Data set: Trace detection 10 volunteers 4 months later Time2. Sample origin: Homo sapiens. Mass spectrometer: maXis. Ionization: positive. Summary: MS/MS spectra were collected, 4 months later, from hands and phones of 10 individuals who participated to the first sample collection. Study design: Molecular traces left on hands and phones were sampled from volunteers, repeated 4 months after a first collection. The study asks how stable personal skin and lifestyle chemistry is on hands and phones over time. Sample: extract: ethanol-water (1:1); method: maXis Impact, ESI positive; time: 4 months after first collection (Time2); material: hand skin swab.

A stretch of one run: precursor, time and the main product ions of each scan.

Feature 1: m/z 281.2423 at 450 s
{"MZ": [83.0862,85.1213,97.0592,97.0993,107.0850,109.1006,111.1165,113.1293,121.1078,122.1025,123.1198,125.0922,137.0963,142.1395,151.1094,155.1175,163.1444,165.1301,170.1571,179.1529,184.1732,208.1827,219.2019,221.2404,245.2238,247.2280,263.2361,265.2555],
 "height": [171,164,154,388,161,237,999,151,151,151,310,181,151,169,239,194,166,264,154,151,159,148,148,164,191,176,372,151]}

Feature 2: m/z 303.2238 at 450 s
{"MZ": [107.0695,135.1217,136.1160,175.1466,213.0786,283.2642,299.1884],
 "height": [913,878,500,999,775,586,671]}

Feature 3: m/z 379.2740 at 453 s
{"MZ": [95.0848,135.1167,145.0990,155.1444,187.1422,193.1633,195.1156,199.0270,241.1566,247.2336,300.2144,311.2067,317.1579,319.1885,321.2754,322.3181,323.2263,335.1674,336.3129,337.2000,338.1655,339.1581,339.9980,340.3393,359.2769,377.2709,377.3264,379.2783],
 "height": [54,69,85,104,89,89,48,52,67,61,84,108,72,80,100,82,85,63,95,97,59,95,50,98,89,76,50,999]}

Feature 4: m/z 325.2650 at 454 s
{"MZ": [95.0868,121.0598,160.0035,165.1702,226.2262,267.1693,285.2768,289.2911,309.1492,315.6923,320.0959,322.2538,323.1691],
 "height": [786,999,541,999,197,917,688,835,671,802,344,541,655]}

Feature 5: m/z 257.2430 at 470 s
{"MZ": [83.0807,85.0588,85.1011,86.1028,89.0569,90.0593,93.0687,95.0861,97.1005,99.1189,101.0723,103.0760,107.0852,109.0991,117.0928,119.0949,121.0971,131.1055,135.1163,139.1488,143.1138,159.1376,163.1398,167.1479,177.1539,215.2073,219.2052,219.2258],
 "height": [302,308,953,314,999,588,354,445,325,554,388,343,405,302,565,302,382,314,913,308,337,343,348,348,360,325,679,365]}

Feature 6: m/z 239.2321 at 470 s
{"MZ": [81.0672,83.0848,83.1062,84.0833,85.1011,91.0549,93.0715,95.0852,96.0870,97.0998,98.0991,99.0753,99.1085,109.0987,110.1055,113.1353,123.1137,125.1327,127.1501,137.1321,138.1353,139.1512,139.1700,151.1500,181.1544,181.1607,181.1691,221.2212],
 "height": [372,467,272,225,675,199,260,999,234,679,471,238,225,515,225,260,471,238,242,221,255,229,264,264,264,208,290,372]}

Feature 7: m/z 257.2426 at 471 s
{"MZ": [85.0991,89.0593,95.0828,95.0871,97.0649,98.1010,103.0761,110.0992,111.1207,117.0910,125.0915,131.1036,135.1192,145.1207,149.1309,157.1240,159.1337,163.1365,165.1626,167.1368,177.1569,192.1579,201.0087,201.1809,209.1829,213.1886,237.2200,244.0241],
 "height": [999,923,711,833,696,863,605,817,848,968,666,923,923,666,605,863,681,968,651,802,711,651,877,605,877,681,575,848]}

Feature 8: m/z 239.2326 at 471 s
{"MZ": [81.0702,83.0861,84.0887,85.0624,85.1018,95.0848,96.0928,98.9188,99.1228,109.1001,111.1186,113.1312,123.1151,125.1338,127.0064,127.1500,128.1056,129.1416,137.1254,141.1609,141.9850,169.1587,174.9961,222.1824,239.2339],
 "height": [333,404,484,516,999,872,531,357,238,809,396,293,476,404,230,460,412,278,373,428,436,262,444,357,626]}

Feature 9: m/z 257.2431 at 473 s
{"MZ": [81.0684,89.0656,97.1021,99.1129,103.0821,104.9178,107.0857,117.0920,118.8712,121.1014,123.1137,131.1031,155.9635,177.1696,181.8949,187.1722,192.1633,201.1893,233.2517,237.2352,246.0210,257.2464],
 "height": [142,402,152,106,130,48,135,310,82,171,99,79,58,144,14,70,137,130,65,108,46,999]}

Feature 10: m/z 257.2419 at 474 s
{"MZ": [85.1028,95.0848,103.0788,111.1178,115.0828,139.1087,145.1177,167.1430,176.8332,195.1712,201.1864,219.2078,220.2168,222.9631,236.2981,238.0298,239.2364,257.2456],
 "height": [141,138,443,209,61,163,175,194,138,132,135,157,108,28,61,58,151,999]}

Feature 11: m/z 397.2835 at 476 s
{"MZ": [89.0603,125.0602,127.1499,143.0702,143.8431,145.1110,147.0643,151.1421,161.1332,166.1050,177.1156,188.1208,193.1107,212.2276,239.2318,274.1597,275.1690,285.1698,301.9306,327.2267,328.2384,333.1881,339.2496,350.3471,375.3302,376.2021,395.2176,395.2711],
 "height": [320,295,245,255,225,345,260,230,350,350,310,220,235,230,220,280,220,240,220,999,490,235,250,330,260,290,385,745]}

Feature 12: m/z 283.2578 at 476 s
{"MZ": [85.0984,97.0990,99.1151,107.0862,111.0804,111.1169,121.0975,125.0959,135.1175,139.1100,149.1327,153.1267,157.1241,163.1482,167.1445,171.1369,177.1622,178.1645,181.1605,185.1562,195.1755,199.1705,205.1980,209.1881,218.7721,247.2415,265.2528,266.2520],
 "height": [269,375,295,282,182,275,468,379,436,312,195,442,225,212,539,232,449,273,297,223,340,260,295,364,193,457,999,243]}

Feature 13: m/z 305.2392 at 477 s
{"MZ": [179.1061,207.0868,236.9963],
 "height": [839,999,928]}

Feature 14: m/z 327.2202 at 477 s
{"MZ": [81.0738,105.0279,124.1184,129.0896,158.9630,166.1770,177.0876,177.1644,197.1784,214.1923,226.2203,237.2415,248.2488,266.2550,267.1565,268.9976,280.2737,282.2831,283.2603,284.2657,285.2626,288.2225,289.1525,299.1396,299.2587,312.1521,325.0934,325.2735],
 "height": [656,580,419,462,580,387,473,591,387,494,430,494,634,419,398,398,451,516,430,516,999,473,656,634,526,548,698,462]}

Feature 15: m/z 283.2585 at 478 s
{"MZ": [81.0729,93.0710,95.0841,97.1017,107.0837,109.1004,113.1290,123.0872,125.0937,135.1154,137.1300,139.1124,149.1323,153.1297,153.1602,157.1238,163.1435,167.1397,177.1590,181.1521,191.1780,195.1852,213.1881,241.2154,247.2419,248.2468,265.2520,266.2538],
 "height": [205,644,454,308,180,305,199,184,361,460,305,744,277,221,199,227,380,187,327,311,180,190,292,280,271,265,999,417]}

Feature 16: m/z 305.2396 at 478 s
{"MZ": [174.7829,206.1113,228.1341,266.1488,305.2424],
 "height": [27,200,151,226,999]}

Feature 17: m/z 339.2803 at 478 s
{"MZ": [85.0973,93.0733,95.0849,97.0629,100.0762,109.1011,111.1138,121.1007,122.1022,125.1382,156.1426,170.1593,171.1655,177.1645,198.1997,205.1894,224.2071,243.1078,245.1633,300.1800,303.3078,309.1143,321.3135,322.3253,331.7332,333.0903,337.1011,337.1819],
 "height": [414,369,594,513,468,603,432,702,540,441,450,369,441,630,459,423,594,459,378,396,999,360,693,468,360,432,594,360]}

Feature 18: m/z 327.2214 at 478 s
{"MZ": [87.0416,111.0745,114.1368,125.1315,126.0974,161.1283,167.1379,175.1515,178.9489,187.1640,191.1769,199.1619,200.1631,239.2074,243.0612,248.2424,280.7235,282.2963,283.2669,284.1250,284.2663,285.2601,285.2937,289.1490,289.2809,297.1258,324.1896,325.1722],
 "height": [347,284,423,236,347,423,312,368,368,326,284,527,319,333,187,257,167,382,430,402,999,187,187,278,284,278,167,284]}

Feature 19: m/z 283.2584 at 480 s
{"MZ": [83.0824,89.0998,95.0857,97.0640,99.1108,103.0607,109.1011,111.0793,121.1040,125.1381,126.1406,127.1499,129.0895,137.1346,139.1510,149.1333,150.8609,153.1334,157.1201,171.1316,181.1692,185.1480,213.1812,224.2428,227.1970,247.2392,265.2519,266.2506],
 "height": [175,172,333,225,181,184,199,175,222,178,196,187,430,175,187,312,175,178,286,193,389,280,298,175,432,286,999,295]}

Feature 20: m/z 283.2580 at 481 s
{"MZ": [85.1033,97.0688,98.0695,99.1169,102.9820,109.1033,109.1240,111.0703,115.1085,121.1015,125.0966,135.1153,139.1105,139.1511,140.1130,149.1316,154.1322,163.1532,167.1508,185.1514,191.1829,209.1854,216.9156,223.2487,224.2072,227.2062,247.2431,265.2463],
 "height": [306,247,242,280,272,310,242,251,217,217,293,421,230,221,268,221,264,332,344,285,234,480,247,268,217,315,357,999]}

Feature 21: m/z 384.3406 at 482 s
{"MZ": [111.1214,114.0897,120.0935,121.0989,123.1134,125.1303,128.1052,139.1108,154.1738,156.1372,177.1533,224.2036,280.3061,303.3030,315.2281,321.3118,322.2531,323.3150,326.1447,327.2221,338.2453,338.3406,339.3420,340.2566,340.3510,356.7944,381.3297,382.3109],
 "height": [56,85,55,131,125,52,64,92,55,57,69,66,62,91,101,126,61,63,56,56,62,999,245,53,57,82,61,150]}

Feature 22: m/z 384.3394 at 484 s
{"MZ": [111.1205,111.1373,114.0892,121.0967,128.1054,129.0849,149.1423,153.1600,156.1424,163.1509,169.9670,177.1641,198.1799,209.2085,212.1956,216.9300,223.2067,226.2170,249.2529,268.2860,304.3179,316.2455,321.3130,338.3406,339.3405,340.3354,340.3453,384.3416],
 "height": [82,84,189,127,78,77,100,76,76,72,77,101,70,85,74,80,88,82,67,89,74,72,131,999,296,72,70,70]}

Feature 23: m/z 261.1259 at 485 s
{"MZ": [210.1374,229.1611,254.0529,259.3205],
 "height": [999,769,935,141]}

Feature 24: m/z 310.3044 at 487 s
{"MZ": [95.0860,97.0670,100.0744,101.0564,107.0845,109.0993,111.0810,114.0925,123.1140,125.1353,133.1004,139.1101,153.1555,154.1597,156.1351,160.7953,177.1582,195.1688,198.0348,199.1651,209.2235,237.2204,240.2278,271.2601,275.2771,291.2667,293.2872,294.2892],
 "height": [925,442,696,549,819,762,753,483,762,794,573,500,516,606,491,557,999,770,475,459,442,442,508,753,901,655,876,622]}

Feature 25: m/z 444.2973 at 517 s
{"MZ": [89.0624,111.1103,123.1294,128.9564,133.0813,155.0877,175.0938,177.1089,199.1159,220.1286,227.1825,233.2217,245.0858,262.8800,270.1972,278.0394,315.2333,386.3378,391.3285,401.2565,402.2636,427.3563,428.3479,442.3011],
 "height": [476,504,607,560,607,672,429,616,495,513,504,541,373,392,420,513,532,560,420,523,579,766,569,999]}

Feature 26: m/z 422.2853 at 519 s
{"MZ": [86.0567,89.0549,109.1013,147.1129,149.1281,177.1646,203.1819,216.9229,218.9180,226.9492,273.0936,350.3513,352.8894,356.0369,357.1456,359.2097,371.2359,382.2997,403.3061,406.3655,420.3574],
 "height": [876,661,692,430,615,907,507,769,569,753,738,599,630,753,538,461,630,477,584,523,999]}

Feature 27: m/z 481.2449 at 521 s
{"MZ": [90.0928,90.9766,125.0938,158.9682,171.0069,189.0168,209.1658,287.1999,301.1434,302.1550,341.2731,412.8625,412.8908,413.2658,413.3641,413.8064,414.0604,414.2720,415.2714,418.7959,420.0227,431.2828,444.2943,444.7969,461.3227,463.9554,479.3272,479.3572],
 "height": [15,34,14,27,24,15,22,36,191,45,17,26,26,999,21,17,15,183,69,19,15,18,22,27,26,28,22,23]}

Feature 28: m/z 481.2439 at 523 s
{"MZ": [90.9798,158.9632,161.0552,171.0069,209.1169,216.9216,226.9515,293.0509,301.1478,302.1386,302.8344,309.6853,323.2304,346.0140,351.3805,413.2674,413.3479,414.2732,415.2692,417.0220,435.8773,440.2511,445.3017,445.8142,449.3426,478.3579,478.4711,479.3770],
 "height": [53,46,63,79,44,38,41,38,94,90,38,50,32,39,46,999,38,454,81,50,33,35,48,34,35,36,38,39]}

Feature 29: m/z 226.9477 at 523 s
{"MZ": [90.9764,91.0303,92.0452,117.9834,119.9762,127.0536,142.1583,142.9911,145.9492,157.1541,158.9632,161.9734,187.1289],
 "height": [999,21,65,84,115,67,128,111,86,80,575,61,69]}

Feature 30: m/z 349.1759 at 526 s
{"MZ": [97.0983,128.1079,145.9636,150.1237,184.1703,252.2283,302.2423,320.1425,321.3045,325.7542,338.3197,339.8112,347.1869,349.1810],
 "height": [51,62,52,15,82,68,56,31,30,16,24,64,37,999]}
